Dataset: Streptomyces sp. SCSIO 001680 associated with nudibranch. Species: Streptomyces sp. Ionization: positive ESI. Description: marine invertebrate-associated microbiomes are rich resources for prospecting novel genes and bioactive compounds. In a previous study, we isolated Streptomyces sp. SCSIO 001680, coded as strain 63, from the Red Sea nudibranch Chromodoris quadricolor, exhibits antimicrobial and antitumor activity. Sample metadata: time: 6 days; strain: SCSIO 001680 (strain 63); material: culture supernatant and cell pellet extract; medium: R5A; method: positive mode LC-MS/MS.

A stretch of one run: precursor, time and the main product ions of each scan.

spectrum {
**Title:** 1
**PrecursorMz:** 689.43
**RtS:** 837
No.	mz	height
1	263.19	999
2	331.21	969
3	179.16	680
4	137.12	548
5	149.15	532
6	123.15	448
7	109.14	403
8	363.23	237
9	625.37	236
10	139.14	233
11	71.15	221
12	111.16	214
13	593.35	205
14	135.14	195
15	153.15	150
16	395.25	120
17	193.17	116
18	159.17	108
}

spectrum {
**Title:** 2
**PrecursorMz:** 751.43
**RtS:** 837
No.	mz	height
1	263.19	999
2	137.12	265
3	331.21	242
4	407.22	232
5	149.15	179
6	139.14	159
7	123.15	152
8	179.16	137
9	109.14	135
10	71.15	101
11	125.16	75
12	191.15	67
13	669.36	67
14	145.16	63
15	159.17	60
16	245.19	59
17	135.14	58
18	153.15	45
}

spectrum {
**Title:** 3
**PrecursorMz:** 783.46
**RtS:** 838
No.	mz	height
1	263.19	999
2	137.12	564
3	721.45	399
4	331.21	385
5	783.45	366
6	625.37	308
7	407.22	297
8	657.40	270
9	593.35	249
10	179.15	238
11	123.15	228
12	109.14	226
13	689.42	222
14	363.23	202
15	139.14	195
16	722.45	193
17	149.15	168
18	264.20	163
}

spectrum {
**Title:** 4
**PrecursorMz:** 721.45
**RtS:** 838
No.	mz	height
1	263.19	999
2	331.21	846
3	137.12	677
4	179.16	545
5	123.15	545
6	721.45	390
7	149.15	372
8	593.35	369
9	363.23	349
10	109.18	342
11	625.37	333
12	657.40	310
13	139.14	267
14	689.42	245
15	135.14	232
16	99.13	226
17	395.25	184
18	151.13	179
}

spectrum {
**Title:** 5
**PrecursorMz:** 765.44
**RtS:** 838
No.	mz	height
1	263.19	999
2	137.12	588
3	331.21	232
4	765.44	228
5	179.15	193
6	149.15	160
7	109.18	157
8	123.15	154
9	139.14	152
10	439.24	147
11	407.22	129
12	471.26	114
13	151.13	101
14	71.15	97
15	375.19	95
16	183.11	93
17	125.16	90
18	733.41	81
}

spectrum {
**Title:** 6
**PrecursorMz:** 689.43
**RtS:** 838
No.	mz	height
1	263.19	999
2	331.21	838
3	179.15	641
4	137.12	467
5	149.15	440
6	123.15	396
7	109.14	382
8	363.23	230
9	139.14	220
10	625.37	220
11	71.15	211
12	135.14	205
13	593.34	181
14	111.16	179
15	153.15	129
16	193.17	124
17	145.16	109
18	607.36	95
}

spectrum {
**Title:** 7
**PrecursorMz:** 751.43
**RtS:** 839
No.	mz	height
1	263.19	999
2	137.12	283
3	331.21	264
4	407.22	179
5	149.16	160
6	179.16	153
7	139.14	148
8	123.15	138
9	109.18	138
10	375.19	116
11	71.15	106
12	245.19	71
13	191.15	68
14	669.36	67
15	183.11	62
16	135.14	60
17	203.18	51
18	159.17	51
}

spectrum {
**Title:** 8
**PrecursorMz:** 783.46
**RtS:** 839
No.	mz	height
1	263.19	999
2	137.12	569
3	721.45	399
4	331.21	383
5	783.45	361
6	625.37	303
7	407.22	287
8	657.40	267
9	593.35	251
10	179.15	243
11	123.15	236
12	109.14	228
13	689.42	221
14	139.14	205
15	363.23	199
16	722.45	192
17	149.15	175
18	264.20	162
}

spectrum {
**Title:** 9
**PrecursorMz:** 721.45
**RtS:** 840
No.	mz	height
1	263.19	999
2	331.21	918
3	137.12	658
4	179.15	526
5	123.15	470
6	721.45	348
7	149.15	345
8	363.23	342
9	109.14	308
10	625.37	305
11	593.35	292
12	139.14	273
13	657.40	270
14	689.42	227
15	99.13	219
16	135.14	219
17	395.25	199
18	107.16	182
}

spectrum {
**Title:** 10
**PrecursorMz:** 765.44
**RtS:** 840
No.	mz	height
1	263.19	999
2	137.12	485
3	331.21	220
4	765.44	171
5	179.15	162
6	123.15	146
7	149.15	136
8	439.24	134
9	109.18	131
10	139.14	114
11	407.22	96
12	71.15	87
13	375.19	84
14	151.13	81
15	471.26	78
16	343.19	66
17	135.14	66
18	733.41	65
}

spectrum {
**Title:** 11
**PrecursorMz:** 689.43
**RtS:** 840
No.	mz	height
1	263.19	999
2	331.21	871
3	179.15	706
4	137.12	553
5	149.15	502
6	123.15	495
7	109.14	399
8	139.14	253
9	135.14	244
10	71.15	230
11	625.37	228
12	363.23	220
13	593.35	160
14	153.15	147
15	159.17	132
16	145.16	117
17	193.17	116
18	163.17	97
}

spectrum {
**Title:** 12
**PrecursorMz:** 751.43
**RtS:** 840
No.	mz	height
1	263.19	999
2	137.12	287
3	331.21	243
4	407.22	227
5	139.14	189
6	149.15	172
7	179.16	151
8	109.18	142
9	123.15	131
10	71.15	123
11	183.11	74
12	191.15	71
13	177.14	51
14	155.13	48
15	669.36	47
16	203.19	47
17	135.14	45
18	95.13	43
}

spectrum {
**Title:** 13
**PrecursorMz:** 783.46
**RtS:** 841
No.	mz	height
1	263.19	999
2	137.12	550
3	721.45	414
4	331.21	393
5	783.45	377
6	625.37	313
7	407.22	296
8	657.40	272
9	593.35	255
10	179.15	236
11	123.15	231
12	689.42	226
13	109.14	224
14	363.23	202
15	722.45	197
16	139.14	193
17	149.15	171
18	264.20	162
}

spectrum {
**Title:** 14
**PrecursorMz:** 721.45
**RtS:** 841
No.	mz	height
1	263.19	999
2	331.21	858
3	137.12	704
4	179.15	516
5	123.15	495
6	721.45	368
7	149.15	359
8	363.23	354
9	593.35	332
10	109.14	325
11	625.37	324
12	657.40	298
13	139.14	258
14	689.42	242
15	99.13	224
16	395.25	200
17	107.16	198
18	135.14	194
}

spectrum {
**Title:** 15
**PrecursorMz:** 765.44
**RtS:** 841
No.	mz	height
1	263.19	999
2	137.12	546
3	179.16	207
4	331.21	205
5	765.44	186
6	149.15	169
7	123.15	165
8	139.14	148
9	109.18	145
10	439.24	133
11	407.22	122
12	71.15	92
13	471.27	84
14	733.41	80
15	183.11	80
16	125.16	80
17	245.19	76
18	111.16	72
}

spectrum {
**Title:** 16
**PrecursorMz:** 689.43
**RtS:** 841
No.	mz	height
1	263.19	999
2	331.21	961
3	179.16	662
4	149.15	534
5	137.12	527
6	123.15	444
7	109.14	370
8	139.14	307
9	111.15	235
10	363.23	225
11	135.14	220
12	71.15	214
13	593.35	196
14	625.37	186
15	161.15	133
16	153.15	127
17	245.19	125
18	151.17	122
}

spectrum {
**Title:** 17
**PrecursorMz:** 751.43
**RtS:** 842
No.	mz	height
1	263.19	999
2	331.21	275
3	137.12	239
4	139.14	200
5	407.22	183
6	179.16	178
7	123.15	169
8	109.18	150
9	149.15	147
10	71.15	133
11	191.15	95
12	669.37	74
13	245.19	64
14	155.13	51
15	203.18	51
16	153.11	50
17	135.14	44
18	159.17	33
}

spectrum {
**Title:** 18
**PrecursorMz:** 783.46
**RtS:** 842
No.	mz	height
1	263.19	999
2	137.12	580
3	721.45	401
4	331.21	395
5	783.45	367
6	625.37	306
7	407.22	297
8	657.40	262
9	593.35	251
10	179.16	244
11	123.15	236
12	109.14	229
13	689.42	223
14	139.14	207
15	363.23	206
16	722.45	200
17	149.15	177
18	264.20	164
}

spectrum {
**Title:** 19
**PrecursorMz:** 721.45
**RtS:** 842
No.	mz	height
1	263.19	999
2	331.21	864
3	137.12	671
4	179.16	553
5	123.15	452
6	363.23	371
7	721.45	359
8	149.15	341
9	109.14	313
10	593.35	297
11	657.40	293
12	625.37	292
13	139.14	257
14	689.42	240
15	395.25	208
16	99.13	204
17	135.14	201
18	107.16	182
}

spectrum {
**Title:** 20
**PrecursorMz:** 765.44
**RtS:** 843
No.	mz	height
1	263.19	999
2	137.12	559
3	331.21	214
4	179.16	189
5	765.44	178
6	123.15	169
7	149.15	143
8	109.18	137
9	139.14	132
10	439.24	120
11	71.15	108
12	407.22	100
13	471.27	91
14	375.19	90
15	151.13	82
16	245.19	74
17	111.16	71
18	343.19	69
}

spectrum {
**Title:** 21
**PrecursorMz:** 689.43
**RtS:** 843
No.	mz	height
1	263.19	999
2	331.21	949
3	137.12	611
4	179.15	602
5	149.15	523
6	123.15	418
7	109.14	363
8	593.35	231
9	139.14	230
10	71.15	218
11	625.37	216
12	363.23	205
13	135.14	199
14	153.15	137
15	145.16	125
16	245.19	113
17	395.25	112
18	607.36	111
}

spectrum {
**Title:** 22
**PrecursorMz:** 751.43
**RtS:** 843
No.	mz	height
1	263.19	999
2	331.21	258
3	137.12	251
4	407.22	176
5	179.16	172
6	149.15	167
7	139.14	165
8	109.18	134
9	123.15	131
10	71.15	131
11	191.15	73
12	669.36	61
13	153.15	56
14	245.19	55
15	135.14	55
16	159.17	53
17	145.16	48
18	93.15	38
}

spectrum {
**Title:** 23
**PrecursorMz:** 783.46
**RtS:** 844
No.	mz	height
1	263.19	999
2	137.12	580
3	721.45	407
4	331.21	388
5	783.45	365
6	625.37	299
7	407.22	293
8	657.40	270
9	593.35	249
10	179.16	245
11	123.15	239
12	109.14	229
13	689.42	221
14	139.14	208
15	363.23	204
16	722.45	196
17	149.15	181
18	264.20	166
}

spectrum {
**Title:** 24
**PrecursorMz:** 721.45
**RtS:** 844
No.	mz	height
1	263.19	999
2	331.21	815
3	137.12	663
4	179.16	516
5	123.15	490
6	721.45	368
7	149.15	365
8	363.23	353
9	109.14	338
10	625.37	322
11	593.35	311
12	657.40	286
13	139.14	265
14	99.13	252
15	689.42	241
16	395.26	205
17	135.14	204
18	107.16	183
}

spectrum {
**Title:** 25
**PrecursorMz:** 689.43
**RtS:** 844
No.	mz	height
1	331.21	999
2	263.19	991
3	179.15	684
4	137.12	540
5	149.15	474
6	123.15	455
7	109.14	354
8	71.15	244
9	139.14	239
10	625.37	227
11	135.14	218
12	593.35	209
13	363.23	207
14	549.49	145
15	159.17	141
16	153.15	126
17	193.17	125
18	607.36	109
}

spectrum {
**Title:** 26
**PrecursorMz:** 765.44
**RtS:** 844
No.	mz	height
1	263.19	999
2	137.12	546
3	331.21	244
4	765.44	205
5	123.15	171
6	179.15	169
7	439.24	165
8	149.15	163
9	109.18	156
10	139.14	146
11	407.22	135
12	71.15	109
13	151.13	90
14	375.19	86
15	471.26	84
16	183.11	77
17	125.16	76
18	343.19	76
}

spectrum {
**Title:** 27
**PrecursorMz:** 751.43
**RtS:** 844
No.	mz	height
1	263.19	999
2	331.21	267
3	137.12	264
4	139.14	194
5	407.22	185
6	179.15	180
7	123.15	150
8	149.15	131
9	109.18	129
10	71.15	117
11	669.36	66
12	191.15	61
13	153.15	58
14	203.19	54
15	177.14	46
16	151.17	41
}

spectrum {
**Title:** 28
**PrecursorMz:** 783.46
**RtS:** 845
No.	mz	height
1	263.19	999
2	137.12	572
3	721.45	393
4	331.21	391
5	783.45	361
6	625.37	303
7	407.22	285
8	657.40	264
9	593.35	246
10	179.15	236
11	109.14	230
12	123.15	228
13	689.42	215
14	139.14	205
15	363.23	196
16	722.45	192
17	149.15	178
18	264.20	169
}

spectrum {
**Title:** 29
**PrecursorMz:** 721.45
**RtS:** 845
No.	mz	height
1	263.19	999
2	331.21	831
3	137.12	661
4	179.15	516
5	123.15	500
6	721.45	354
7	363.23	353
8	149.15	340
9	625.37	325
10	593.35	312
11	109.14	303
12	657.40	269
13	139.14	246
14	135.14	223
15	99.13	222
16	689.42	214
17	151.13	185
18	125.16	181
}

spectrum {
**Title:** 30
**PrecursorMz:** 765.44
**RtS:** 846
No.	mz	height
1	263.19	999
2	137.12	654
3	765.44	243
4	331.21	228
5	123.15	188
6	149.15	187
7	179.15	180
8	139.14	138
9	109.18	138
10	439.24	132
11	407.22	126
12	71.15	114
13	471.26	110
14	111.16	102
15	151.13	98
16	135.14	86
17	343.19	84
18	183.11	83
}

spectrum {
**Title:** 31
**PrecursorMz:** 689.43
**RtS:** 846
No.	mz	height
1	263.19	999
2	331.21	944
3	179.16	629
4	137.12	535
5	149.15	471
6	123.15	453
7	109.18	370
8	135.14	239
9	549.49	237
10	71.15	219
11	139.14	217
12	363.23	216
13	625.37	210
14	111.16	200
15	153.15	177
16	593.35	171
17	395.25	126
18	151.13	118
}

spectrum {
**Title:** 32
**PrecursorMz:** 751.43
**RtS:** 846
No.	mz	height
1	263.19	999
2	137.12	288
3	331.21	262
4	139.14	213
5	149.15	183
6	407.22	171
7	179.15	157
8	123.15	147
9	109.18	141
10	71.15	109
11	669.36	73
12	191.15	59
13	135.14	57
14	153.15	49
15	177.14	33
}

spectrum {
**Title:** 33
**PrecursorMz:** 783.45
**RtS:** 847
No.	mz	height
1	263.19	999
2	137.12	578
3	331.21	390
4	721.45	388
5	783.45	361
6	407.22	297
7	625.37	295
8	657.40	262
9	593.35	251
10	123.15	236
11	179.16	235
12	109.14	223
13	689.42	217
14	363.23	205
15	139.14	200
16	722.45	192
17	149.15	175
18	264.20	164
}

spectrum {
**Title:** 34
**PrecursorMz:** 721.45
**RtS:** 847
No.	mz	height
1	263.19	999
2	331.21	888
3	137.12	728
4	123.15	511
5	179.16	498
6	363.23	380
7	721.45	365
8	109.14	345
9	149.15	321
10	657.40	299
11	139.14	296
12	625.37	290
13	593.35	289
14	99.13	259
15	689.42	238
16	135.14	197
17	111.16	190
18	151.13	180
}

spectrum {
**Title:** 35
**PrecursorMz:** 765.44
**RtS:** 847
No.	mz	height
1	263.19	999
2	137.12	578
3	331.21	240
4	179.16	195
5	123.15	186
6	765.44	186
7	149.15	165
8	439.24	157
9	109.18	140
10	139.14	128
11	71.15	120
12	407.22	116
13	471.27	112
14	343.19	94
15	375.19	94
16	125.16	92
17	733.41	90
18	245.19	81
}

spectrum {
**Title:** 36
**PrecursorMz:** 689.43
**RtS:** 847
No.	mz	height
1	263.19	999
2	331.21	854
3	179.15	607
4	549.49	597
5	137.12	564
6	149.15	548
7	123.15	460
8	109.18	350
9	139.14	286
10	135.14	248
11	593.35	248
12	111.16	238
13	625.37	218
14	71.15	214
15	95.17	210
16	363.23	181
17	81.16	136
18	159.17	131
}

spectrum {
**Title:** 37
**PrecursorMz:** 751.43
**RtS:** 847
No.	mz	height
1	263.19	999
2	137.12	268
3	331.21	223
4	407.22	200
5	179.16	186
6	139.14	174
7	123.15	171
8	109.18	150
9	149.16	116
10	71.15	80
11	155.13	70
12	203.18	58
13	669.36	53
14	105.15	40
}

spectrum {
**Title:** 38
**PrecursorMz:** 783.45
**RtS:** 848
No.	mz	height
1	263.19	999
2	137.12	572
3	331.21	380
4	721.45	355
5	783.45	326
6	407.22	293
7	625.37	275
8	657.40	243
9	123.15	238
10	179.15	235
11	593.35	234
12	109.14	223
13	139.14	203
14	363.23	193
15	689.42	193
16	149.15	171
17	153.11	165
18	264.20	158
}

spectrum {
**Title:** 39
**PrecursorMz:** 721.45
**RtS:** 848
No.	mz	height
1	263.19	999
2	331.21	809
3	137.12	764
4	179.15	595
5	123.15	559
6	721.45	373
7	149.15	371
8	109.14	354
9	657.40	336
10	363.23	334
11	593.35	304
12	625.37	304
13	99.13	301
14	139.14	294
15	135.14	274
16	689.42	254
17	151.13	210
18	395.25	210
}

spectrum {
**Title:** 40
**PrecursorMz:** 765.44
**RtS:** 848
No.	mz	height
1	263.19	999
2	137.12	492
3	765.44	207
4	331.21	193
5	149.15	174
6	139.14	164
7	123.15	149
8	179.16	143
9	439.24	140
10	109.18	131
11	407.22	118
12	71.15	102
13	245.19	88
14	471.26	87
15	125.16	79
16	183.11	66
17	343.19	64
18	701.39	61
}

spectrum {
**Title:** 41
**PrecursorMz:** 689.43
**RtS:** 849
No.	mz	height
1	549.49	999
2	263.19	641
3	331.21	621
4	179.16	484
5	123.15	391
6	149.16	363
7	137.12	363
8	109.18	330
9	95.17	250
10	139.14	215
11	135.14	180
12	71.15	165
13	81.16	149
14	625.37	147
15	363.23	126
16	97.18	122
17	153.15	119
18	593.35	107
}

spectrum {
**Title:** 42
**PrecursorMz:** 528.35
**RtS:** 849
No.	mz	height
1	172.13	999
2	186.14	171
3	528.35	161
4	510.34	135
5	144.14	90
6	226.16	70
7	212.15	63
8	105.15	58
9	252.17	49
10	200.15	46
11	240.17	44
12	133.17	43
13	81.16	40
14	278.18	32
15	159.17	31
}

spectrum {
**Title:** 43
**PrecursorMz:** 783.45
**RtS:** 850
No.	mz	height
1	263.19	999
2	137.12	613
3	331.21	378
4	721.45	315
5	783.45	302
6	407.22	288
7	123.15	250
8	109.14	250
9	179.15	248
10	625.37	246
11	139.14	226
12	657.40	220
13	593.35	212
14	363.23	211
15	149.15	184
16	689.42	178
17	153.11	174
18	264.20	166
}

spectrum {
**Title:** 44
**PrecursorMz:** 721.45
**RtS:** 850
No.	mz	height
1	263.19	999
2	331.21	792
3	137.12	724
4	123.15	556
5	179.15	549
6	109.18	446
7	149.15	397
8	721.45	355
9	363.23	353
10	657.40	310
11	625.37	295
12	593.35	275
13	139.14	266
14	99.13	263
15	135.14	250
16	689.42	216
17	107.16	205
18	151.13	188
}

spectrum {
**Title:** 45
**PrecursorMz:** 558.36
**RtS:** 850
No.	mz	height
1	558.36	999
2	212.15	339
3	156.14	205
4	196.16	163
5	210.17	123
6	172.13	114
7	226.16	93
8	174.14	87
9	194.14	61
10	208.15	53
11	322.20	52
12	182.14	48
13	526.33	45
14	168.13	44
15	508.32	35
16	197.16	34
17	119.16	27
18	145.16	25
}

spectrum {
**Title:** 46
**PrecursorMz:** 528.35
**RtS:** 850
No.	mz	height
1	172.13	999
2	528.35	189
3	186.14	167
4	510.34	143
5	144.14	98
6	226.16	81
7	252.17	66
8	214.16	53
9	105.15	51
10	119.16	50
11	492.33	47
12	200.15	44
13	131.15	42
14	212.15	42
15	145.16	41
16	240.17	40
17	93.15	39
18	280.19	36
}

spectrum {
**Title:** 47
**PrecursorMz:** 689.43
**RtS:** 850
No.	mz	height
1	549.49	999
2	95.17	239
3	263.19	222
4	331.21	196
5	109.18	192
6	179.16	127
7	137.12	113
8	149.15	101
9	268.29	96
10	81.16	94
11	97.18	85
12	123.19	69
13	111.19	60
14	71.15	57
15	363.23	53
16	299.28	47
17	593.35	45
18	151.17	35
}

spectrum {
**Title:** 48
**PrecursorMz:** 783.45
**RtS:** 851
No.	mz	height
1	263.19	999
2	137.12	618
3	331.21	380
4	721.45	284
5	407.22	273
6	783.45	269
7	179.15	253
8	123.15	251
9	109.14	231
10	625.37	218
11	139.14	202
12	363.23	193
13	149.15	186
14	657.40	183
15	593.35	176
16	153.11	171
17	264.20	161
18	689.43	153
}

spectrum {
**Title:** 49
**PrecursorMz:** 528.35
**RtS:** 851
No.	mz	height
1	172.13	999
2	528.35	175
3	186.14	173
4	510.34	149
5	173.13	121
6	144.14	90
7	226.16	73
8	252.17	68
9	492.33	60
10	214.16	51
11	105.15	51
12	278.18	44
13	280.20	42
14	200.15	41
15	119.16	38
16	240.17	37
17	133.17	37
18	212.15	36
}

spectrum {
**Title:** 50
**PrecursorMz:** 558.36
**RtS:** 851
No.	mz	height
1	558.36	999
2	212.15	310
3	156.14	202
4	196.16	151
5	172.13	113
6	174.14	93
7	226.16	90
8	182.14	53
9	208.15	53
10	194.14	51
11	322.20	42
12	170.15	31
13	119.16	25
14	105.15	23
}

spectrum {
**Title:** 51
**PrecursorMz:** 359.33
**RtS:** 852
No.	mz	height
1	341.32	999
2	267.30	962
3	95.17	446
4	81.16	251
5	109.18	232
6	97.18	218
7	123.19	147
8	111.19	107
9	137.20	96
10	167.23	35
}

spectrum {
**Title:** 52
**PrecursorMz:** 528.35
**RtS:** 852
No.	mz	height
1	172.13	999
2	528.35	194
3	186.14	186
4	510.34	159
5	173.13	129
6	144.14	94
7	252.17	74
8	226.16	72
9	492.33	67
10	214.16	53
11	105.15	53
12	278.18	46
13	200.15	46
14	280.20	42
15	212.15	41
16	240.17	39
17	119.16	38
18	131.15	36
}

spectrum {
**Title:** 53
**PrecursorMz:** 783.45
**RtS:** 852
No.	mz	height
1	263.19	999
2	137.12	624
3	331.21	391
4	783.45	280
5	721.45	275
6	407.22	270
7	179.15	244
8	123.15	242
9	109.14	222
10	625.37	208
11	139.14	195
12	363.23	194
13	149.15	185
14	657.40	183
15	593.35	172
16	153.11	171
17	151.13	150
18	689.43	145
}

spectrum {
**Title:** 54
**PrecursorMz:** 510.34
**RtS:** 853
No.	mz	height
1	172.13	999
2	510.34	390
3	186.14	126
4	144.14	121
5	105.15	57
6	226.16	47
}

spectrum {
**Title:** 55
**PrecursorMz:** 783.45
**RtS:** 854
No.	mz	height
1	263.19	999
2	137.12	670
3	331.21	387
4	783.45	282
5	179.16	274
6	721.45	269
7	109.14	263
8	407.22	258
9	123.15	256
10	139.14	217
11	149.15	192
12	153.11	185
13	625.37	185
14	363.23	181
15	657.40	178
16	593.35	160
17	151.13	160
18	99.13	160
}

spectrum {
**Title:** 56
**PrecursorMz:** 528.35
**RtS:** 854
No.	mz	height
1	172.13	999
2	186.14	188
3	528.35	170
4	510.34	135
5	144.14	91
6	226.16	72
7	252.17	64
8	492.33	51
9	105.15	48
10	214.16	48
11	212.15	47
12	119.16	43
13	200.15	43
14	107.16	40
15	133.17	40
16	278.18	40
17	93.15	39
18	157.16	39
}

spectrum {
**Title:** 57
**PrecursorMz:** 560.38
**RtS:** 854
No.	mz	height
1	560.38	999
2	134.12	326
3	130.13	230
4	162.15	216
5	132.15	193
6	119.16	139
7	105.15	139
8	93.15	118
9	145.16	118
10	158.12	101
11	107.16	88
12	81.16	86
13	91.14	81
14	143.15	80
15	95.17	66
16	159.17	66
17	185.18	65
18	170.15	60
}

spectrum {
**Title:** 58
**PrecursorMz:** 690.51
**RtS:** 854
No.	mz	height
1	549.49	999
2	690.51	318
3	95.17	230
4	109.18	165
5	81.16	123
6	97.18	115
7	83.18	97
8	268.29	95
9	123.19	82
10	135.18	75
11	111.19	67
12	121.17	61
13	137.20	61
14	299.28	52
15	69.17	51
16	331.21	49
17	85.19	48
18	325.29	39
}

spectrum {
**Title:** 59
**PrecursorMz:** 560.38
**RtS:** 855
No.	mz	height
1	560.38	999
2	134.12	253
3	130.13	163
4	162.15	155
5	132.15	151
6	105.15	113
7	119.16	100
8	93.15	92
9	145.16	85
10	158.12	82
11	131.15	76
12	107.16	70
13	91.14	65
14	81.16	57
15	143.15	55
16	542.37	50
17	95.17	48
18	190.13	46
}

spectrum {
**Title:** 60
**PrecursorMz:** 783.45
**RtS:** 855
No.	mz	height
1	263.19	999
2	137.12	587
3	331.21	384
4	783.45	271
5	721.45	268
6	407.22	261
7	123.15	244
8	179.15	231
9	109.14	228
10	139.14	209
11	625.37	195
12	363.23	193
13	149.15	184
14	593.35	174
15	657.40	170
16	153.11	163
17	689.42	145
18	99.13	145
}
